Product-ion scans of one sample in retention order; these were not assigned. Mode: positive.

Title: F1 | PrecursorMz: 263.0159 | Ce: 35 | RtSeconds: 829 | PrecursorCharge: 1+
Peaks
126.086 : 0.03
131.029 : 0.36
132.054 : 0.05
146.934 : 0.06
149.105 : 0.19
156.992 : 0.07
161.097 : 0.03
166.967 : 0.02
174.898 : 0.05
187.161 : 0.08
189.050 : 0.03
194.932 : 0.04
196.785 : 0.04
200.762 : 0.03
208.993 : 0.02
218.941 : 0.04
227.056 : 0.16
245.073 : 1.00

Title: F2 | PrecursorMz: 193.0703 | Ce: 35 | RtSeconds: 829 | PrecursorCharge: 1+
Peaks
87.034 : 0.04
128.933 : 0.13
146.838 : 1.00
157.051 : 0.04
164.986 : 0.03
175.009 : 0.08

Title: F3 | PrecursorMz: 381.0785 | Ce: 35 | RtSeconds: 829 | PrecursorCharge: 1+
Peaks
201.007 : 0.87
219.090 : 1.00
233.073 : 0.04
247.128 : 0.05
258.192 : 0.05
261.229 : 0.06
265.102 : 0.05
279.243 : 0.05
301.358 : 0.09
309.149 : 0.02
317.189 : 0.02
319.226 : 0.02
320.970 : 0.03
335.132 : 0.04
343.896 : 0.03
344.860 : 0.05
363.135 : 0.40

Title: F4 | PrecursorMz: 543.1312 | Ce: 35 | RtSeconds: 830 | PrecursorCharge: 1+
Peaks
363.062 : 0.04
381.145 : 1.00

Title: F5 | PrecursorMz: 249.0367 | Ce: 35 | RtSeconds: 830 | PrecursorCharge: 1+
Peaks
101.053 : 0.07
114.952 : 0.20
120.086 : 0.17
149.058 : 0.46
159.164 : 0.26
161.034 : 0.12
162.012 : 0.26
163.086 : 0.10
173.063 : 0.48
175.083 : 0.15
187.230 : 0.10
205.094 : 0.06
213.104 : 0.34
228.057 : 0.20
229.028 : 0.14
230.200 : 0.24
231.129 : 0.39
231.852 : 0.13
240.240 : 1.00

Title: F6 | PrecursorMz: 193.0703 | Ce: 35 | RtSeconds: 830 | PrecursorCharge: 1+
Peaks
87.030 : 0.04
129.026 : 0.12
146.809 : 1.00
156.906 : 0.05
164.212 : 0.03
164.844 : 0.04
174.994 : 0.06

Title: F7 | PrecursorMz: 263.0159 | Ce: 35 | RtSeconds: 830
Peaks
98.925 : 0.03
128.943 : 0.08
131.038 : 0.17
147.062 : 0.18
149.143 : 0.13
185.987 : 0.03
186.920 : 0.08
199.246 : 0.07
200.937 : 0.02
201.866 : 0.03
216.922 : 0.07
219.001 : 0.03
227.086 : 0.31
231.148 : 0.07
244.909 : 1.00
253.185 : 0.16
254.296 : 0.07

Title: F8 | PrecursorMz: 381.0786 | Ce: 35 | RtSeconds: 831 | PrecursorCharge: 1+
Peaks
148.943 : 0.05
172.972 : 0.03
188.946 : 0.05
201.053 : 1.00
219.058 : 0.84
229.059 : 0.03
231.175 : 0.03
233.146 : 0.07
242.209 : 0.04
247.227 : 0.08
248.289 : 0.03
250.755 : 0.03
257.083 : 0.05
260.158 : 0.03
261.108 : 0.11
263.114 : 0.06
265.246 : 0.08
319.243 : 0.21
335.346 : 0.04
345.213 : 0.19
351.292 : 0.05
363.282 : 0.87

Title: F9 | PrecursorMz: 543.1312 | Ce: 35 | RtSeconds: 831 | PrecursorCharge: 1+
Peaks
363.155 : 0.03
381.122 : 1.00

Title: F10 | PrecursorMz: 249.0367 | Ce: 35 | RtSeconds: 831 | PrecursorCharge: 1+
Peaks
86.963 : 0.02
115.012 : 0.20
120.001 : 0.07
127.028 : 0.10
149.121 : 0.18
154.900 : 0.04
163.044 : 0.04
173.053 : 0.13
184.886 : 0.07
187.133 : 0.03
189.134 : 0.06
191.005 : 0.03
195.103 : 0.02
202.125 : 0.02
202.827 : 0.11
204.105 : 0.04
205.263 : 0.03
213.005 : 0.22
230.001 : 0.05
231.070 : 1.00
234.860 : 0.05
240.241 : 0.04

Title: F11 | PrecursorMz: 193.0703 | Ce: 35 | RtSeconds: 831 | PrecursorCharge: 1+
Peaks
87.010 : 0.03
128.982 : 0.14
146.831 : 1.00
156.931 : 0.03
164.128 : 0.02
174.999 : 0.13

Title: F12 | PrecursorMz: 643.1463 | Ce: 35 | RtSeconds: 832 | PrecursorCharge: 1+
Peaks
209.931 : 0.03
287.072 : 0.03
321.176 : 0.46
332.354 : 0.03
345.215 : 0.05
360.986 : 0.06
420.912 : 0.02
435.305 : 0.02
439.212 : 0.03
451.479 : 0.02
453.183 : 1.00
477.292 : 0.29
492.936 : 0.11
495.315 : 0.16
513.318 : 0.05
580.598 : 0.02
581.539 : 0.05
583.231 : 0.34
607.186 : 0.03
613.308 : 0.04
625.231 : 0.21

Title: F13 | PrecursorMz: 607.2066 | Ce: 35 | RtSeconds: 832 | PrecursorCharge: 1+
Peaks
247.152 : 0.57
248.216 : 0.58
289.159 : 0.14
341.344 : 0.13
342.254 : 0.25
348.995 : 0.10
355.139 : 0.10
359.244 : 0.15
360.272 : 0.56
361.368 : 0.15
379.278 : 0.53
381.965 : 0.08
430.441 : 0.09
435.697 : 0.09
445.190 : 0.18
459.855 : 0.13
474.060 : 0.71
475.194 : 0.38
501.861 : 0.24
508.299 : 0.16
571.277 : 0.08
589.226 : 1.00

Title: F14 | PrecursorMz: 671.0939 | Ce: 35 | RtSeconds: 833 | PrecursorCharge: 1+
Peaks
237.120 : 0.06
433.197 : 0.04
528.281 : 0.24
529.124 : 0.99
546.174 : 0.31
547.070 : 1.00

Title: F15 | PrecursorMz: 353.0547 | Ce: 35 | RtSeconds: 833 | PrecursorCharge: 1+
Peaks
140.129 : 0.14
140.972 : 1.00

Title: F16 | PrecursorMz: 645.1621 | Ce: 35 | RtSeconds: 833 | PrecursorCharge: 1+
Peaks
323.163 : 0.84
361.096 : 0.06
419.194 : 0.04
453.751 : 0.07
454.652 : 0.17
455.312 : 1.00
472.434 : 0.05
477.151 : 0.15
478.277 : 0.14
479.202 : 0.05
483.249 : 0.08
493.230 : 0.33
497.291 : 0.18
541.161 : 0.09
569.348 : 0.11
583.851 : 0.07
585.142 : 0.05
601.416 : 0.12
619.270 : 0.07
621.330 : 0.05
626.333 : 0.18
627.272 : 0.10

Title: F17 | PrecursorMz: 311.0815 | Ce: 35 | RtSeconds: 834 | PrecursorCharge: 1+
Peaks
145.015 : 0.03
162.943 : 0.25
180.958 : 1.00
235.112 : 0.16
293.079 : 0.08

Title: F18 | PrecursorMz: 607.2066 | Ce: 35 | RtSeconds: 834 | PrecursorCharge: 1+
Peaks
247.178 : 1.00
248.259 : 0.33
248.998 : 0.17
341.246 : 0.24
342.271 : 0.65
351.153 : 0.17
359.189 : 0.36
360.302 : 0.26
361.252 : 0.26
427.311 : 0.10
431.241 : 0.13
450.204 : 0.33
469.524 : 0.11
474.261 : 0.72
475.289 : 0.19
477.266 : 0.13
491.400 : 0.10
509.322 : 0.12
541.523 : 0.24
561.559 : 0.11
588.336 : 0.32
589.383 : 0.36

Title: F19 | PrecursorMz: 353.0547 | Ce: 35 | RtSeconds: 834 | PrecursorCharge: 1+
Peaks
140.046 : 0.15
140.958 : 1.00

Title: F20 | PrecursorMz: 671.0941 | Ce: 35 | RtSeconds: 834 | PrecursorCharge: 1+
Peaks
237.142 : 0.06
433.100 : 0.04
528.263 : 0.28
529.119 : 0.94
530.184 : 0.02
546.051 : 0.27
547.049 : 1.00

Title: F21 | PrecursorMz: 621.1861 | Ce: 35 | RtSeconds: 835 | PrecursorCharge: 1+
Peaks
255.152 : 0.05
281.268 : 0.04
298.864 : 0.03
322.882 : 0.07
353.191 : 0.09
359.086 : 0.62
360.138 : 0.43
361.134 : 0.29
471.045 : 0.04
472.219 : 0.05
488.024 : 0.04
489.170 : 0.72
490.188 : 1.00
491.245 : 0.34
544.414 : 0.05
601.167 : 0.07
602.302 : 0.28
603.376 : 0.09

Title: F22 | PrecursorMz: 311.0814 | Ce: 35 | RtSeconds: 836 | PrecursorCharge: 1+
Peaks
144.999 : 0.02
145.988 : 0.02
162.930 : 0.22
164.021 : 0.28
180.996 : 0.91
181.990 : 1.00
182.972 : 0.04
234.992 : 0.07
235.987 : 0.27
248.076 : 0.03
276.146 : 0.04
294.136 : 0.14

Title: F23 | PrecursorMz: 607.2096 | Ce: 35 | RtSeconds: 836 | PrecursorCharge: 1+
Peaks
215.165 : 0.18
247.070 : 0.81
248.231 : 0.61
341.221 : 0.53
342.267 : 0.35
359.343 : 0.21
360.027 : 0.61
379.345 : 0.27
427.179 : 0.25
443.330 : 0.29
444.965 : 0.38
449.287 : 0.19
455.536 : 0.22
459.082 : 0.17
474.313 : 1.00
475.466 : 0.37
513.312 : 0.29
518.786 : 0.21
533.499 : 0.15
546.810 : 0.26
571.066 : 0.16
589.419 : 0.71

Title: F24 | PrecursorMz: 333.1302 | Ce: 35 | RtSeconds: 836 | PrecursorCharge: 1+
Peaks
109.054 : 0.02
152.971 : 0.07
171.022 : 0.09
315.129 : 1.00

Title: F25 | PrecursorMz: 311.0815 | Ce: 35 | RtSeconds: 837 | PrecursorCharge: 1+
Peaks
145.011 : 0.02
163.051 : 0.25
180.991 : 1.00
235.085 : 0.15
293.146 : 0.07

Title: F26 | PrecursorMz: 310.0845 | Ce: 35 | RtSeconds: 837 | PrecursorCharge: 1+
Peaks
130.898 : 0.13
145.027 : 0.02
161.949 : 0.13
162.999 : 0.22
180.046 : 1.00
180.973 : 0.43
234.043 : 0.14
235.129 : 0.08
245.162 : 0.04
272.143 : 0.05
274.153 : 0.02
278.058 : 0.06
291.054 : 0.03
292.166 : 0.10
301.057 : 0.12

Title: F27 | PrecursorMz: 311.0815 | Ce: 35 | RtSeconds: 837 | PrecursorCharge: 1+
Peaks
144.963 : 0.02
145.956 : 0.03
163.000 : 0.23
163.949 : 0.24
180.942 : 0.84
181.992 : 1.00
183.077 : 0.03
235.025 : 0.07
236.027 : 0.21
275.965 : 0.03
294.088 : 0.12

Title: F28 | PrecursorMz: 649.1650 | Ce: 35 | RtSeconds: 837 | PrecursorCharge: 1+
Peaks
242.095 : 0.12
275.204 : 0.13
287.145 : 0.30
322.821 : 0.15
326.004 : 0.18
350.999 : 0.46
353.328 : 0.10
377.253 : 0.12
383.082 : 0.15
456.969 : 0.11
474.177 : 0.09
479.457 : 0.09
510.392 : 0.18
518.194 : 0.28
532.291 : 0.13
550.422 : 0.24
586.300 : 0.19
592.201 : 0.17
604.256 : 0.17
613.245 : 0.09
630.192 : 0.85
631.453 : 1.00

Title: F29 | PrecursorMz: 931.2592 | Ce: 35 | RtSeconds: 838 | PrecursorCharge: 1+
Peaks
310.220 : 1.00
419.003 : 0.06
425.049 : 0.49
466.489 : 0.28
475.661 : 0.28
481.492 : 0.85
495.409 : 0.34
619.403 : 0.20
620.244 : 0.34
626.035 : 0.46
627.319 : 0.45
667.489 : 0.35
727.708 : 0.16
755.697 : 0.59
768.621 : 0.61
854.417 : 0.71
872.689 : 0.46

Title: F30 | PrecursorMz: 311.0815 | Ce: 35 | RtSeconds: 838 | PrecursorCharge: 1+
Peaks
144.921 : 0.02
162.984 : 0.25
180.957 : 1.00
235.103 : 0.16
293.115 : 0.07

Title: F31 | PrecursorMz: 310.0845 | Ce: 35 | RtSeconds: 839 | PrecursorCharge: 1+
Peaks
131.094 : 0.17
145.034 : 0.03
161.911 : 0.16
163.061 : 0.26
179.028 : 0.03
180.017 : 1.00
181.041 : 0.51
234.009 : 0.15
235.101 : 0.07
244.921 : 0.09
272.066 : 0.07
277.972 : 0.07
291.120 : 0.04
292.078 : 0.14
300.965 : 0.13

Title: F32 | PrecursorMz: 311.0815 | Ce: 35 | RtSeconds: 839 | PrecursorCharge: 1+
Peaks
144.925 : 0.03
146.039 : 0.03
162.958 : 0.24
163.932 : 0.25
164.930 : 0.02
180.997 : 0.85
181.979 : 1.00
183.024 : 0.03
235.046 : 0.07
236.170 : 0.29
276.109 : 0.03
294.154 : 0.14

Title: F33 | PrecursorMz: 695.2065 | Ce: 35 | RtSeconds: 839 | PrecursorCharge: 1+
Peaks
213.836 : 0.11
295.261 : 0.31
336.316 : 0.19
349.119 : 0.07
353.059 : 0.13
357.358 : 0.15
361.167 : 0.52
448.356 : 0.06
461.192 : 0.07
465.076 : 0.30
493.499 : 0.73
519.161 : 0.33
532.256 : 0.39
559.962 : 0.64
563.369 : 1.00
565.349 : 0.07
578.267 : 0.27
579.640 : 0.08
649.230 : 0.25
659.123 : 0.16
676.748 : 0.10
677.507 : 0.29

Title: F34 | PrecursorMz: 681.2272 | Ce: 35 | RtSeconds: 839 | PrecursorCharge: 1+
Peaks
201.200 : 0.22
229.205 : 0.59
273.944 : 0.19
323.254 : 0.58
325.388 : 0.17
450.499 : 0.42
482.485 : 0.20
493.672 : 0.19
507.031 : 0.23
523.224 : 0.36
548.530 : 0.69
549.387 : 0.31
551.158 : 0.19
563.482 : 0.39
565.524 : 0.17
566.743 : 0.16
579.268 : 0.29
611.921 : 0.31
616.666 : 0.31
644.379 : 0.45
655.215 : 0.99
663.057 : 1.00

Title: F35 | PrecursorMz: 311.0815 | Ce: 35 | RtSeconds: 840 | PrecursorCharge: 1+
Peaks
144.973 : 0.03
163.027 : 0.26
180.970 : 1.00
235.035 : 0.17
293.102 : 0.07

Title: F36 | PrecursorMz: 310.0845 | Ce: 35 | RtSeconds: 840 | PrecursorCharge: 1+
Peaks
130.965 : 0.17
144.955 : 0.02
161.955 : 0.17
162.963 : 0.27
179.982 : 1.00
181.048 : 0.53
234.026 : 0.15
235.107 : 0.08
244.842 : 0.05
271.966 : 0.07
277.956 : 0.09
291.120 : 0.03
292.119 : 0.12
301.065 : 0.18

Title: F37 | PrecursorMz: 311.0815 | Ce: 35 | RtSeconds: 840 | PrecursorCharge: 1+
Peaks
144.954 : 0.02
163.004 : 0.22
164.016 : 0.24
180.967 : 0.81
181.996 : 1.00
183.093 : 0.03
235.173 : 0.06
236.062 : 0.21
276.195 : 0.02
294.181 : 0.13

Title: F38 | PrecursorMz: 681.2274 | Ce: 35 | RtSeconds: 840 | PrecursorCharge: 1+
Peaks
311.046 : 0.25
365.163 : 0.32
384.280 : 0.16
445.397 : 0.54
459.328 : 0.17
469.033 : 0.54
501.409 : 0.13
511.549 : 0.27
531.408 : 0.28
547.343 : 0.15
549.092 : 0.36
558.387 : 0.11
581.642 : 0.13
593.637 : 0.33
615.355 : 0.23
617.599 : 0.25
632.054 : 0.29
634.218 : 0.81
637.666 : 0.30
662.485 : 0.33
663.361 : 0.71
668.693 : 1.00

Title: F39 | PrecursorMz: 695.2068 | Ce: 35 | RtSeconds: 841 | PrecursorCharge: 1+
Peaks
223.163 : 0.08
315.119 : 0.07
320.074 : 0.08
325.217 : 0.28
335.185 : 0.31
353.340 : 0.08
361.394 : 0.24
371.110 : 0.13
449.540 : 0.18
466.560 : 0.20
467.541 : 0.12
471.155 : 0.09
493.423 : 1.00
494.376 : 0.23
518.983 : 0.10
563.204 : 0.44
565.318 : 0.36
581.398 : 0.14
634.516 : 0.07
649.336 : 0.21
651.435 : 0.11
677.362 : 0.30

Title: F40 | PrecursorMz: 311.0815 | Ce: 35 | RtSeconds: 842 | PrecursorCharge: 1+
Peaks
163.039 : 0.27
180.997 : 1.00
235.092 : 0.14
293.176 : 0.07

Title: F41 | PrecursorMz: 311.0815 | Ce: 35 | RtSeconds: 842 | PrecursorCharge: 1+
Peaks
144.987 : 0.03
145.998 : 0.03
163.033 : 0.26
164.016 : 0.25
165.072 : 0.02
180.979 : 1.00
181.962 : 1.00
182.985 : 0.05
235.031 : 0.07
236.079 : 0.28
276.139 : 0.02
294.087 : 0.13

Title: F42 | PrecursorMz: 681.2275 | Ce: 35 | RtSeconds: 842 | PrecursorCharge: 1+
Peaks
261.155 : 0.34
281.143 : 0.24
311.168 : 0.32
335.044 : 0.25
362.366 : 0.19
374.333 : 0.31
425.190 : 1.00
443.438 : 0.28
466.445 : 0.23
511.223 : 0.28
519.152 : 0.68
533.132 : 0.16
549.434 : 0.22
551.444 : 0.38
561.603 : 0.19
565.690 : 0.50
605.536 : 0.20
609.390 : 0.21
617.442 : 0.19
637.428 : 0.16
663.338 : 0.47
668.825 : 0.88

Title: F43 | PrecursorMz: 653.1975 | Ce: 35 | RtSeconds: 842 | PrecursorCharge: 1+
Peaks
310.996 : 0.42
363.313 : 0.12
385.033 : 0.12
387.191 : 0.16
403.233 : 0.14
446.668 : 0.15
473.198 : 0.20
491.289 : 0.16
505.289 : 0.18
520.584 : 0.14
523.163 : 0.16
569.610 : 0.14
573.812 : 0.15
593.178 : 0.21
615.787 : 0.29
617.421 : 0.19
618.392 : 0.18
619.354 : 0.35
620.429 : 0.20
625.336 : 0.19
634.064 : 0.21
635.358 : 1.00

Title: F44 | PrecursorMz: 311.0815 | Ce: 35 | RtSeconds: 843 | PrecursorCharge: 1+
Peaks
144.951 : 0.02
162.931 : 0.23
180.971 : 1.00
235.088 : 0.16
293.132 : 0.07

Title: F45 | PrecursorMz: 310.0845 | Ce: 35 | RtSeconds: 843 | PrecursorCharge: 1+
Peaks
131.047 : 0.18
161.927 : 0.14
163.010 : 0.29
179.976 : 1.00
180.976 : 0.47
234.039 : 0.19
235.093 : 0.09
244.970 : 0.06
272.036 : 0.08
278.133 : 0.06
291.141 : 0.04
292.142 : 0.14
300.977 : 0.19

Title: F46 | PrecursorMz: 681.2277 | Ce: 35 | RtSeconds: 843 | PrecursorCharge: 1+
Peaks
288.966 : 0.17
311.121 : 0.63
361.246 : 0.26
365.290 : 0.21
371.008 : 0.29
379.385 : 0.34
389.157 : 0.16
459.420 : 0.22
475.051 : 0.15
477.227 : 0.32
489.436 : 0.18
497.283 : 0.22
505.293 : 0.28
513.351 : 0.21
533.122 : 0.49
590.948 : 0.48
609.211 : 0.15
616.318 : 0.47
625.078 : 0.30
654.701 : 0.57
663.305 : 1.00
672.382 : 0.57

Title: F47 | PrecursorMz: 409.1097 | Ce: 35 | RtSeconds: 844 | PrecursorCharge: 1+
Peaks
131.074 : 0.15
149.019 : 0.07
175.205 : 0.07
179.118 : 0.10
193.109 : 0.14
205.179 : 0.11
216.955 : 0.08
237.282 : 0.07
243.186 : 0.07
245.999 : 0.11
247.095 : 0.24
275.103 : 0.13
279.302 : 0.34
307.273 : 0.08
346.182 : 0.08
347.351 : 0.14
362.289 : 0.16
363.259 : 0.11
365.193 : 0.07
372.176 : 0.07
373.161 : 0.23
390.829 : 1.00

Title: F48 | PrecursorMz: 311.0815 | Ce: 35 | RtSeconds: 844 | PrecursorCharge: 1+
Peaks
144.992 : 0.02
145.987 : 0.03
162.963 : 0.24
163.950 : 0.26
180.993 : 0.84
182.000 : 1.00
183.058 : 0.04
235.062 : 0.06
236.062 : 0.23
276.049 : 0.02
294.101 : 0.14

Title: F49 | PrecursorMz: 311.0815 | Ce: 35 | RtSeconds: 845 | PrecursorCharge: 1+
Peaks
144.949 : 0.03
163.019 : 0.26
180.954 : 1.00
235.095 : 0.17
293.073 : 0.07

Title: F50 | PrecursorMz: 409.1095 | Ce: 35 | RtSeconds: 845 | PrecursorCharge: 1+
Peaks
131.075 : 0.31
179.050 : 0.08
193.139 : 0.11
207.038 : 0.07
247.101 : 0.29
276.825 : 0.14
277.759 : 0.08
279.166 : 0.40
289.054 : 0.06
290.018 : 0.16
311.137 : 0.12
316.971 : 0.06
319.361 : 0.14
333.025 : 0.19
349.114 : 0.13
351.246 : 0.09
365.028 : 0.07
372.389 : 0.14
373.145 : 0.17
381.441 : 0.06
390.244 : 0.25
391.252 : 1.00

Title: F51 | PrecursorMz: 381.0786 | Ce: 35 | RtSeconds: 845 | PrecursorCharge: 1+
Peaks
200.966 : 0.80
219.128 : 1.00
233.069 : 0.07
246.889 : 0.09
249.244 : 0.06
258.162 : 0.08
259.029 : 0.05
264.990 : 0.06
291.105 : 0.09
293.205 : 0.50
296.128 : 0.06
309.055 : 0.05
315.253 : 0.07
319.060 : 0.70
321.068 : 0.14
330.220 : 0.06
335.041 : 0.06
342.324 : 0.05
345.203 : 0.30
362.118 : 0.10
363.103 : 0.84
371.259 : 0.06

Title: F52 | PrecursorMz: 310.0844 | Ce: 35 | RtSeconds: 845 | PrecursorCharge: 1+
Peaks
130.937 : 0.20
145.003 : 0.02
161.970 : 0.12
163.030 : 0.25
180.014 : 1.00
180.949 : 0.48
234.027 : 0.16
235.100 : 0.09
245.039 : 0.08
272.229 : 0.04
278.003 : 0.09
291.208 : 0.07
292.065 : 0.10
300.992 : 0.18
301.677 : 0.03

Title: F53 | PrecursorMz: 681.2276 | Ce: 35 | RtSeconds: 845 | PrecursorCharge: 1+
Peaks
250.985 : 0.22
275.260 : 0.16
311.114 : 0.51
331.259 : 0.20
338.134 : 0.26
357.399 : 0.23
389.205 : 0.47
493.307 : 0.19
509.243 : 0.20
519.279 : 0.50
546.276 : 0.15
546.999 : 0.29
549.288 : 0.41
551.622 : 0.16
577.110 : 0.19
593.156 : 0.55
637.210 : 0.25
649.152 : 0.16
655.335 : 0.25
663.180 : 1.00
666.154 : 0.15
669.003 : 0.33

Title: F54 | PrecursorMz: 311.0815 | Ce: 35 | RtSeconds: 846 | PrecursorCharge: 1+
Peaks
144.944 : 0.03
162.932 : 0.23
180.974 : 1.00
235.000 : 0.13
293.157 : 0.06

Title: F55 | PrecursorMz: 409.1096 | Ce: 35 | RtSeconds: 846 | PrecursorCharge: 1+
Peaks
131.031 : 0.14
146.858 : 0.16
204.965 : 0.16
214.137 : 0.13
231.028 : 0.11
247.005 : 0.44
260.053 : 0.12
274.184 : 0.14
275.144 : 0.41
277.213 : 0.16
279.051 : 0.72
307.202 : 0.77
321.367 : 0.20
333.322 : 0.24
347.107 : 0.13
349.011 : 0.12
363.073 : 0.20
372.670 : 0.26
379.266 : 0.19
391.203 : 1.00
399.414 : 0.13
400.372 : 0.16

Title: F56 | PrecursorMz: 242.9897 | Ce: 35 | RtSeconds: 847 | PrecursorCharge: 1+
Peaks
81.014 : 0.04
105.094 : 0.02
113.059 : 0.02
127.124 : 0.03
129.074 : 0.02
133.158 : 0.02
141.010 : 0.04
156.947 : 0.07
159.085 : 0.03
163.171 : 0.05
168.996 : 0.06
179.232 : 0.02
197.050 : 1.00
199.216 : 0.20
207.200 : 0.04
215.239 : 0.06
224.989 : 0.69

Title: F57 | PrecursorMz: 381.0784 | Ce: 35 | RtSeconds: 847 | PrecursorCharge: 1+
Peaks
146.969 : 0.10
175.057 : 0.04
201.034 : 0.63
219.053 : 1.00
233.079 : 0.04
265.045 : 0.12
275.169 : 0.08
282.833 : 0.03
285.067 : 0.05
290.973 : 0.21
293.091 : 0.43
317.168 : 0.04
319.124 : 0.29
321.282 : 0.04
332.173 : 0.03
334.770 : 0.09
336.230 : 0.05
337.150 : 0.04
344.960 : 0.14
348.903 : 0.09
362.406 : 0.18
363.211 : 0.57

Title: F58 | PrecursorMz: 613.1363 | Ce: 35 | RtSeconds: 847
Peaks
243.069 : 0.17
289.110 : 0.08
318.990 : 0.10
377.291 : 0.10
381.391 : 0.12
407.030 : 0.15
409.200 : 1.00
421.166 : 0.08
423.383 : 0.17
427.656 : 0.13
443.409 : 0.16
451.161 : 0.19
465.150 : 0.10
474.870 : 0.10
481.322 : 0.38
496.250 : 0.09
497.424 : 0.08
521.439 : 0.09
533.196 : 0.10
576.947 : 0.16
594.436 : 0.25
595.311 : 0.49

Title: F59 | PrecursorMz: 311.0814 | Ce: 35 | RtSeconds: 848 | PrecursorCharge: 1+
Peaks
145.004 : 0.03
163.030 : 0.25
180.947 : 1.00
235.142 : 0.18
293.104 : 0.08

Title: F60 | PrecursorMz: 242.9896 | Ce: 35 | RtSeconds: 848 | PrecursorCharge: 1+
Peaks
122.927 : 0.06
128.093 : 0.04
129.053 : 0.14
136.952 : 0.03
144.931 : 0.06
150.954 : 0.04
155.103 : 0.03
160.042 : 0.04
169.117 : 0.23
172.141 : 0.04
173.107 : 0.06
189.943 : 0.05
195.093 : 0.05
195.964 : 0.33
197.141 : 1.00
198.063 : 0.17
199.025 : 0.13
200.128 : 0.05
210.000 : 0.10
214.943 : 0.27
220.002 : 0.07
224.953 : 0.88

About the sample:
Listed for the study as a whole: Petroselinum crispum, blank sample
Instrument: LTQ-FT (Thermo Fisher Scientific)
This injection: tissue: shoot; cultivar: Paramount; treatment: cultivation shelf grown, 15N labeled
Data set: LC-MS analysis of parsley
